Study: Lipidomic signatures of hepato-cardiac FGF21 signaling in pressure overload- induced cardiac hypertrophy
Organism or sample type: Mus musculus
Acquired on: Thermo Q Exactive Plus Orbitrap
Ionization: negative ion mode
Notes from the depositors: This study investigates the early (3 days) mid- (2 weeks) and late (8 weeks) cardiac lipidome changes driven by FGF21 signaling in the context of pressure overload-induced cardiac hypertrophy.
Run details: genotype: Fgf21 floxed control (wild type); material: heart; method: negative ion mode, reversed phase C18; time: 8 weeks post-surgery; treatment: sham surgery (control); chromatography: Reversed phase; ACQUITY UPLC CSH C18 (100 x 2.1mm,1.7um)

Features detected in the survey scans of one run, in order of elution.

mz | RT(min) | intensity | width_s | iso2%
210.8479 | 15.09 | 1.5e5 | 4 | -
219.0045 | 15.11 | 7.7e4 | 276 | -
517.0315 | 15.11 | 7.1e4 | 48 | -
707.0544 | 15.11 | 6.4e4 | 33 | -
633.0380 | 15.11 | 6.2e4 | 54 | -
449.0071 | 15.11 | 6.1e4 | 6 | -
609.0388 | 15.12 | 6.8e4 | 66 | -
671.0361 | 15.12 | 6.5e4 | 11 | -
607.0230 | 15.12 | 6.2e4 | 33 | -
399.0105 | 15.13 | 7.6e4 | 69 | -
748.4874 | 15.13 | 6.7e4 | 5 | -
541.0510 | 15.14 | 6.4e4 | 73 | -
509.0245 | 15.14 | 6.1e4 | 20 | -
230.9882 | 15.15 | 7.7e4 | 6 | -
621.0383 | 15.15 | 7.3e4 | 38 | -
195.0066 | 15.15 | 6.1e4 | 22 | -
1435.9672 | 15.15 | 6.0e4 | 5 | -
399.0270 | 15.15 | 5.9e4 | 40 | -
162.8873 | 15.16 | 7.3e4 | 17 | -
537.0182 | 15.16 | 6.3e4 | 38 | -
251.0113 | 15.16 | 5.9e4 | 39 | -
289.0119 | 15.18 | 7.9e4 | 87 | -
627.0296 | 15.18 | 6.5e4 | 35 | -
839.6201 | 15.18 | 6.2e4 | 10 | -
341.0043 | 15.19 | 1.3e5 | 53 | -
381.2328 | 15.19 | 7.1e4 | 48 | -
161.8884 | 15.19 | 6.9e4 | 13 | -
176.9971 | 15.19 | 6.6e4 | 78 | -
475.0223 | 15.19 | 6.1e4 | 67 | -
176.8866 | 15.20 | 8.3e4 | 8 | -
238.9322 | 15.20 | 6.4e4 | 12 | -
235.9306 | 15.20 | 6.2e4 | 7 | -
421.0122 | 15.21 | 6.7e4 | 14 | -
335.0141 | 15.21 | 6.2e4 | 74 | -
244.8971 | 15.23 | 3.8e5 | 6 | -
205.8771 | 15.23 | 1.7e5 | 8 | -
204.8782 | 15.23 | 1.6e5 | 10 | -
199.8503 | 15.23 | 1.3e5 | 8 | -
217.8777 | 15.23 | 1.3e5 | 6 | -
198.9035 | 15.23 | 1.2e5 | 5 | -
247.8923 | 15.23 | 1.1e5 | 5 | -
197.8072 | 15.23 | 9.7e4 | 5 | -
203.8775 | 15.23 | 9.7e4 | 9 | -
214.9931 | 15.23 | 9.0e4 | 307 | -
258.9010 | 15.23 | 7.3e4 | 10 | -
195.8101 | 15.23 | 7.1e4 | 4 | -
643.0412 | 15.23 | 6.9e4 | 100 | -
171.8843 | 15.23 | 6.2e4 | 5 | -
683.0347 | 15.23 | 6.1e4 | 9 | -
170.8322 | 15.23 | 6.1e4 | 4 | -
158.8919 | 15.24 | 2.8e5 | 15 | -
190.8584 | 15.24 | 1.0e5 | 4 | -
581.0444 | 15.24 | 6.0e4 | 56 | -
1423.9665 | 15.27 | 2.4e5 | 8 | 31
293.1798 | 15.27 | 1.4e5 | 133 | -
509.0443 | 15.27 | 6.7e4 | 72 | -
597.0561 | 15.27 | 6.3e4 | 91 | -
367.0206 | 15.27 | 6.0e4 | 21 | -
291.0075 | 15.28 | 1.2e5 | 84 | -
431.0165 | 15.28 | 8.9e4 | 14 | -
245.0043 | 15.28 | 7.9e4 | 23 | -
349.0137 | 15.29 | 9.6e4 | 52 | -
1471.9641 | 15.30 | 1.4e5 | 8 | -
724.4879 | 15.30 | 1.2e5 | 10 | -
565.0492 | 15.30 | 6.5e4 | 110 | -
659.0362 | 15.30 | 5.9e4 | 15 | -
573.0204 | 15.31 | 6.6e4 | 5 | -
385.0116 | 15.31 | 6.3e4 | 67 | -
597.0193 | 15.31 | 6.1e4 | 34 | -
381.0202 | 15.32 | 8.0e4 | 54 | -
397.2274 | 15.32 | 7.6e4 | 70 | -
571.0415 | 15.32 | 6.0e4 | 59 | -
495.0290 | 15.33 | 7.4e4 | 83 | -
158.8919 | 15.34 | 2.1e5 | 6 | -
358.9958 | 15.34 | 7.0e4 | 18 | -
539.0350 | 15.34 | 6.8e4 | 4 | -
726.6465 | 15.34 | 6.7e4 | 13 | -
230.9882 | 15.36 | 7.3e4 | 6 | -
365.0049 | 15.36 | 6.1e4 | 22 | -
221.0927 | 15.38 | 6.1e4 | 30 | -
208.8485 | 15.39 | 2.0e5 | 10 | -
547.0589 | 15.40 | 6.0e4 | 15 | -
158.8919 | 15.43 | 2.1e5 | 4 | -
709.6478 | 15.45 | 6.0e4 | 23 | -
191.0817 | 15.47 | 9.5e4 | 106 | -
286.1413 | 15.48 | 6.2e4 | 7 | -
158.8919 | 15.51 | 2.4e5 | 8 | -
338.8582 | 15.51 | 9.0e4 | 53 | -
397.0113 | 15.51 | 6.2e4 | 26 | -
591.0282 | 15.51 | 6.1e4 | 19 | -
199.8502 | 15.52 | 1.4e5 | 7 | -
593.0441 | 15.52 | 7.3e4 | 107 | -
747.6150 | 15.52 | 6.1e4 | 7 | -
647.0535 | 15.54 | 6.5e4 | 37 | -
297.0170 | 15.54 | 6.3e4 | 12 | -
347.0140 | 15.55 | 6.2e4 | 14 | -
1425.9816 | 15.56 | 9.5e4 | 6 | -
483.0458 | 15.56 | 5.9e4 | 68 | -
377.0051 | 15.58 | 6.1e4 | 24 | -
245.0042 | 15.59 | 6.6e4 | 17 | -
220.1087 | 15.59 | 6.5e4 | 27 | -
529.0310 | 15.60 | 9.8e4 | 165 | -
615.0467 | 15.60 | 7.2e4 | 20 | -
449.0239 | 15.60 | 6.1e4 | 46 | -
303.0074 | 15.60 | 6.0e4 | 13 | -
429.0372 | 15.61 | 6.9e4 | 93 | -
1478.0130 | 15.62 | 2.3e5 | 7 | 44
479.0341 | 15.63 | 7.2e4 | 127 | -
391.0025 | 15.63 | 7.2e4 | 40 | -
515.0152 | 15.63 | 6.9e4 | 74 | -
182.8556 | 15.65 | 4.1e5 | 21 | -
223.1084 | 15.65 | 8.0e4 | 93 | -
230.9881 | 15.65 | 7.9e4 | 11 | -
180.8551 | 15.66 | 3.2e5 | 16 | -
155.8644 | 15.66 | 7.4e4 | 14 | -
435.0277 | 15.66 | 6.5e4 | 57 | -
281.0055 | 15.66 | 6.5e4 | 18 | -
401.0427 | 15.66 | 6.0e4 | 39 | -
246.8237 | 15.68 | 3.6e5 | 75 | -
244.8229 | 15.68 | 3.0e5 | 37 | -
248.8257 | 15.68 | 1.6e5 | 43 | -
332.8560 | 15.68 | 7.9e4 | 55 | -
185.9103 | 15.68 | 7.2e4 | 8 | -
167.8333 | 15.68 | 7.1e4 | 8 | -
627.0294 | 15.68 | 6.4e4 | 19 | -
212.9102 | 15.68 | 6.4e4 | 24 | -
333.8567 | 15.69 | 1.2e5 | 32 | -
234.8197 | 15.69 | 9.5e4 | 8 | -
397.0311 | 15.69 | 7.8e4 | 27 | -
191.8577 | 15.69 | 7.0e4 | 9 | -
198.8636 | 15.69 | 6.1e4 | 16 | -
174.8277 | 15.70 | 7.0e4 | 12 | -
165.8362 | 15.72 | 2.2e5 | 8 | -
262.9952 | 15.72 | 8.1e4 | 246 | -
152.9102 | 15.72 | 6.8e4 | 8 | -
230.9880 | 15.72 | 6.1e4 | 10 | -
499.0409 | 15.72 | 6.0e4 | 32 | -
515.0521 | 15.73 | 6.9e4 | 36 | -
974.8199 | 15.73 | 6.8e4 | 3 | -
201.8472 | 15.73 | 6.3e4 | 5 | -
293.1797 | 15.74 | 1.1e5 | 7 | -
265.1560 | 15.74 | 6.2e4 | 55 | -
175.0502 | 15.76 | 7.6e4 | 10 | -
158.8919 | 15.80 | 2.9e5 | 11 | -
319.0025 | 15.80 | 8.9e4 | 25 | -
683.0354 | 15.82 | 6.7e4 | 16 | -
232.9296 | 15.83 | 6.5e4 | 10 | -
172.8887 | 15.84 | 6.6e4 | 59 | -
166.0498 | 15.87 | 6.1e4 | 41 | -
541.0314 | 15.88 | 6.2e4 | 24 | -
221.1290 | 15.89 | 2.6e5 | 78 | -
203.0819 | 15.89 | 6.1e4 | 36 | -
597.0190 | 15.89 | 6.1e4 | 63 | -
245.0042 | 15.91 | 8.0e4 | 27 | -
221.0926 | 15.91 | 7.4e4 | 41 | -
332.9985 | 15.91 | 6.6e4 | 137 | -
445.0322 | 15.92 | 7.1e4 | 26 | -
249.1244 | 15.92 | 6.7e4 | 56 | -
284.9971 | 15.92 | 6.4e4 | 72 | -
561.0373 | 15.94 | 8.0e4 | 373 | -
230.9880 | 15.94 | 6.8e4 | 3 | -
675.0476 | 15.94 | 6.4e4 | 57 | -
573.0571 | 15.94 | 6.0e4 | 9 | -
499.0409 | 15.95 | 6.1e4 | 12 | -
164.9958 | 15.95 | 6.0e4 | 52 | -
211.8493 | 15.98 | 3.4e5 | 15 | -
214.8508 | 15.98 | 3.2e5 | 23 | -
243.8241 | 15.98 | 2.7e5 | 78 | -
240.8251 | 15.98 | 2.2e5 | 78 | -
181.8562 | 15.98 | 1.9e5 | 13 | -
242.8234 | 15.98 | 1.7e5 | 23 | -
216.8479 | 15.98 | 1.1e5 | 16 | -
258.9009 | 15.98 | 1.1e5 | 31 | -
321.0183 | 15.98 | 7.8e4 | 41 | -
191.8569 | 15.98 | 6.6e4 | 5 | -
198.8636 | 15.98 | 6.5e4 | 14 | -
212.9102 | 15.98 | 6.1e4 | 85 | -
467.0342 | 15.98 | 6.0e4 | 115 | -
413.0061 | 15.98 | 6.0e4 | 10 | -
195.8543 | 16.01 | 4.1e5 | 8 | -
165.8362 | 16.01 | 3.9e5 | 7 | -
163.8391 | 16.01 | 3.8e5 | 6 | -
161.9124 | 16.01 | 3.7e5 | 7 | -
168.8351 | 16.01 | 3.5e5 | 8 | -
173.8813 | 16.01 | 3.1e5 | 7 | -
410.1624 | 16.01 | 2.9e5 | 8 | -
172.8291 | 16.01 | 2.8e5 | 8 | -
199.8502 | 16.01 | 2.7e5 | 10 | -
206.8784 | 16.01 | 2.6e5 | 7 | -
209.8799 | 16.01 | 2.5e5 | 9 | -
203.8774 | 16.01 | 2.4e5 | 8 | -
158.8919 | 16.01 | 2.3e5 | 11 | -
178.8554 | 16.01 | 2.1e5 | 9 | -
336.8564 | 16.01 | 2.1e5 | 53 | -
396.1468 | 16.01 | 2.0e5 | 7 | -
218.8772 | 16.01 | 2.0e5 | 15 | -
218.8751 | 16.01 | 2.0e5 | 7 | -
249.8919 | 16.01 | 1.8e5 | 8 | -
184.8577 | 16.01 | 1.7e5 | 15 | -
242.9058 | 16.01 | 1.7e5 | 12 | -
153.8673 | 16.01 | 1.6e5 | 8 | -
189.8605 | 16.01 | 1.6e5 | 7 | -
334.8557 | 16.01 | 1.6e5 | 20 | -
220.8725 | 16.01 | 1.5e5 | 6 | -
199.8482 | 16.01 | 1.4e5 | 9 | -
167.8333 | 16.01 | 1.4e5 | 8 | -
194.8525 | 16.01 | 1.4e5 | 7 | -
174.8279 | 16.01 | 1.3e5 | 6 | -
185.9102 | 16.01 | 1.3e5 | 5 | -
239.8682 | 16.01 | 1.3e5 | 13 | -
330.8576 | 16.01 | 1.3e5 | 12 | -
222.8293 | 16.01 | 1.2e5 | 10 | -
225.9261 | 16.01 | 1.1e5 | 7 | -
177.9075 | 16.01 | 1.1e5 | 6 | -
247.8988 | 16.01 | 1.0e5 | 8 | -
155.8644 | 16.01 | 1.0e5 | 9 | -
237.8674 | 16.01 | 9.2e4 | 8 | -
369.0363 | 16.01 | 8.8e4 | 26 | -
233.8695 | 16.01 | 8.5e4 | 14 | -
389.0062 | 16.01 | 8.4e4 | 98 | -
224.8706 | 16.01 | 7.8e4 | 12 | -
236.8686 | 16.01 | 7.6e4 | 19 | -
220.1086 | 16.01 | 6.9e4 | 38 | -
160.8408 | 16.01 | 6.3e4 | 15 | -
230.1031 | 16.01 | 6.0e4 | 37 | -
212.8451 | 16.03 | 1.8e5 | 10 | -
213.8464 | 16.03 | 1.5e5 | 9 | -
201.8582 | 16.03 | 1.4e5 | 11 | -
251.1401 | 16.03 | 1.4e5 | 36 | -
201.8472 | 16.03 | 1.1e5 | 13 | -
335.8568 | 16.03 | 1.0e5 | 11 | -
579.0283 | 16.03 | 9.7e4 | 26 | -
197.9056 | 16.03 | 8.8e4 | 12 | -
569.0245 | 16.03 | 8.6e4 | 45 | -
175.0866 | 16.03 | 7.8e4 | 85 | -
222.8737 | 16.03 | 7.7e4 | 14 | -
274.9960 | 16.03 | 7.5e4 | 123 | -
647.0532 | 16.03 | 7.2e4 | 46 | -
235.8678 | 16.03 | 7.2e4 | 8 | -
241.8704 | 16.03 | 6.7e4 | 12 | -
152.9101 | 16.03 | 6.5e4 | 10 | -
193.8147 | 16.03 | 6.3e4 | 16 | -
261.7753 | 16.03 | 6.3e4 | 26 | -
204.1234 | 16.03 | 6.2e4 | 31 | -
517.0313 | 16.03 | 6.2e4 | 19 | -
194.0814 | 16.03 | 6.0e4 | 26 | -
166.0862 | 16.04 | 1.8e5 | 86 | -
581.0443 | 16.04 | 6.9e4 | 27 | -
657.0571 | 16.04 | 6.8e4 | 113 | -
218.1293 | 16.06 | 1.3e5 | 58 | -
214.0980 | 16.06 | 1.0e5 | 77 | -
349.0134 | 16.06 | 8.4e4 | 11 | -
289.0117 | 16.06 | 6.9e4 | 9 | -
607.0600 | 16.06 | 6.5e4 | 21 | -
623.0546 | 16.06 | 6.5e4 | 18 | -
367.0041 | 16.06 | 6.4e4 | 36 | -
215.0820 | 16.06 | 6.1e4 | 31 | -
219.1134 | 16.07 | 2.1e5 | 274 | -
976.8352 | 16.07 | 1.0e5 | 3 | -
315.0078 | 16.07 | 7.9e4 | 72 | -
453.0185 | 16.07 | 6.6e4 | 90 | -
391.0025 | 16.07 | 6.5e4 | 14 | -
421.0123 | 16.07 | 6.3e4 | 66 | -
156.0654 | 16.08 | 1.6e5 | 71 | -
235.9306 | 16.10 | 6.0e4 | 11 | -
746.6153 | 16.11 | 1.5e5 | 14 | -
485.0248 | 16.11 | 7.8e4 | 46 | -
461.0437 | 16.11 | 6.7e4 | 22 | -
563.0164 | 16.11 | 6.2e4 | 9 | -
303.0076 | 16.11 | 6.1e4 | 25 | -
235.1449 | 16.14 | 1.0e5 | 92 | -
477.0183 | 16.14 | 6.3e4 | 5 | -
356.9995 | 16.15 | 8.4e4 | 52 | -
629.0255 | 16.15 | 6.0e4 | 12 | -
325.1811 | 16.17 | 2.4e5 | 13 | -
163.8865 | 16.17 | 1.5e5 | 19 | -
161.8883 | 16.19 | 7.3e4 | 14 | -
238.9321 | 16.19 | 7.2e4 | 13 | -
293.1798 | 16.20 | 1.8e5 | 48 | -
601.0313 | 16.20 | 6.5e4 | 87 | -
327.0077 | 16.20 | 5.9e4 | 4 | -
609.5583 | 16.21 | 1.7e5 | 8 | -
709.6478 | 16.21 | 6.2e4 | 13 | -
1027.8681 | 16.22 | 6.1e4 | 8 | -
158.8919 | 16.23 | 2.7e5 | 12 | -
207.0768 | 16.23 | 6.4e4 | 5 | -
363.0095 | 16.26 | 6.9e4 | 24 | -
187.9409 | 16.26 | 6.2e4 | 21 | -
212.9974 | 16.27 | 9.0e4 | 60 | -
417.0175 | 16.27 | 6.9e4 | 148 | -
220.9838 | 16.27 | 6.8e4 | 12 | -
435.0279 | 16.27 | 6.7e4 | 14 | -
339.0089 | 16.28 | 9.4e4 | 57 | -
333.0187 | 16.28 | 9.3e4 | 160 | -
543.0469 | 16.28 | 8.8e4 | 38 | -
230.9883 | 16.28 | 7.6e4 | 14 | -
653.0453 | 16.28 | 7.0e4 | 37 | -
597.0560 | 16.28 | 6.3e4 | 49 | -
509.0246 | 16.28 | 6.0e4 | 34 | -
182.9865 | 16.30 | 6.5e4 | 6 | -
209.9483 | 16.31 | 1.8e5 | 16 | -
246.8949 | 16.31 | 1.7e5 | 8 | -
211.8463 | 16.31 | 1.6e5 | 16 | -
239.8682 | 16.31 | 1.4e5 | 8 | -
180.9884 | 16.31 | 1.1e5 | 256 | -
335.0140 | 16.31 | 7.5e4 | 32 | -
431.0163 | 16.31 | 7.2e4 | 81 | -
481.0132 | 16.31 | 6.4e4 | 76 | -
219.8748 | 16.33 | 4.1e5 | 7 | -
186.1126 | 16.33 | 4.1e5 | 70 | -
161.9124 | 16.33 | 3.6e5 | 7 | -
179.8561 | 16.33 | 3.6e5 | 12 | -
243.9529 | 16.33 | 3.6e5 | 4 | -
165.8362 | 16.33 | 3.5e5 | 6 | -
195.8543 | 16.33 | 3.5e5 | 7 | -
163.8391 | 16.33 | 3.3e5 | 7 | -
168.8351 | 16.33 | 3.2e5 | 7 | -
214.8458 | 16.33 | 2.9e5 | 10 | -
172.8291 | 16.33 | 2.8e5 | 8 | -
208.8484 | 16.33 | 2.7e5 | 10 | -
173.8813 | 16.33 | 2.3e5 | 7 | -
203.8774 | 16.33 | 2.2e5 | 7 | -
396.1467 | 16.33 | 2.1e5 | 7 | -
218.8751 | 16.33 | 1.8e5 | 5 | -
153.8674 | 16.33 | 1.8e5 | 7 | -
199.8482 | 16.33 | 1.6e5 | 7 | -
201.8012 | 16.33 | 1.6e5 | 12 | -
167.8333 | 16.33 | 1.3e5 | 7 | -
189.8605 | 16.33 | 1.3e5 | 6 | -
185.9102 | 16.33 | 1.2e5 | 9 | -
224.8264 | 16.33 | 1.2e5 | 8 | -
382.1317 | 16.33 | 1.1e5 | 7 | -
194.8526 | 16.33 | 1.1e5 | 7 | -
172.8309 | 16.33 | 1.1e5 | 7 | -
234.8197 | 16.33 | 1.0e5 | 9 | -
220.8725 | 16.33 | 9.9e4 | 8 | -
225.9262 | 16.33 | 9.7e4 | 7 | -
222.8737 | 16.33 | 9.3e4 | 11 | -
527.0350 | 16.33 | 9.1e4 | 18 | -
451.0394 | 16.33 | 8.8e4 | 13 | -
193.8147 | 16.33 | 7.8e4 | 8 | -
201.8472 | 16.33 | 7.1e4 | 15 | -
261.7753 | 16.33 | 6.8e4 | 86 | -
230.1031 | 16.33 | 6.8e4 | 10 | -
625.0503 | 16.33 | 6.6e4 | 135 | -
321.8146 | 16.33 | 6.3e4 | 20 | -
633.0377 | 16.33 | 6.3e4 | 65 | -
224.8707 | 16.33 | 6.2e4 | 10 | -
353.0049 | 16.36 | 7.6e4 | 156 | -
228.1350 | 16.36 | 7.6e4 | 17 | -
583.0401 | 16.36 | 7.6e4 | 300 | -
264.9909 | 16.36 | 7.4e4 | 23 | -
385.0117 | 16.36 | 7.1e4 | 30 | -
193.0974 | 16.36 | 6.4e4 | 74 | -
377.0248 | 16.36 | 6.3e4 | 11 | -
319.8176 | 16.36 | 6.1e4 | 61 | -
165.0658 | 16.37 | 7.4e4 | 107 | -
207.0768 | 16.37 | 6.6e4 | 25 | -
347.0141 | 16.38 | 6.4e4 | 45 | -
158.8917 | 16.39 | 2.4e5 | 7 | -
433.0122 | 16.39 | 8.0e4 | 226 | -
190.0864 | 16.41 | 1.1e5 | 39 | -
172.8887 | 16.42 | 8.4e4 | 44 | -
235.1086 | 16.43 | 1.7e5 | 40 | -
159.0552 | 16.43 | 1.5e5 | 70 | -
176.0706 | 16.43 | 1.4e5 | 20 | -
175.8878 | 16.43 | 8.8e4 | 79 | -
235.9306 | 16.43 | 7.4e4 | 15 | -
279.1717 | 16.45 | 2.0e5 | 78 | -
725.6424 | 16.45 | 2.0e5 | 7 | -
609.5581 | 16.45 | 1.9e5 | 8 | -
581.5270 | 16.45 | 1.8e5 | 8 | -
207.1132 | 16.45 | 8.8e4 | 97 | -
709.6476 | 16.45 | 8.5e4 | 8 | -
275.1405 | 16.45 | 8.3e4 | 19 | -
205.0975 | 16.45 | 7.4e4 | 24 | -
637.5898 | 16.45 | 7.1e4 | 5 | -
381.2326 | 16.45 | 7.1e4 | 19 | -
701.5849 | 16.45 | 7.0e4 | 6 | -
217.0977 | 16.45 | 6.8e4 | 28 | -
627.0294 | 16.45 | 6.4e4 | 15 | -
173.0710 | 16.45 | 6.1e4 | 25 | -
229.0979 | 16.45 | 6.0e4 | 5 | -
249.1244 | 16.46 | 6.1e4 | 22 | -
327.1917 | 16.48 | 6.8e4 | 59 | -
397.0311 | 16.48 | 6.7e4 | 74 | -
525.0563 | 16.49 | 6.5e4 | 16 | -
161.8883 | 16.49 | 6.2e4 | 14 | -
160.8851 | 16.51 | 1.5e5 | 17 | -
164.8880 | 16.51 | 1.0e5 | 14 | -
245.0042 | 16.51 | 7.0e4 | 24 | -
367.0206 | 16.51 | 6.1e4 | 61 | -
158.8919 | 16.53 | 3.2e5 | 16 | -
200.9393 | 16.53 | 2.7e5 | 17 | -
479.0341 | 16.53 | 7.5e4 | 174 | -
198.8636 | 16.53 | 6.7e4 | 23 | -
399.0105 | 16.53 | 6.4e4 | 58 | -
559.0219 | 16.53 | 6.4e4 | 33 | -
157.8841 | 16.55 | 1.4e5 | 22 | -
501.0366 | 16.55 | 9.6e4 | 23 | -
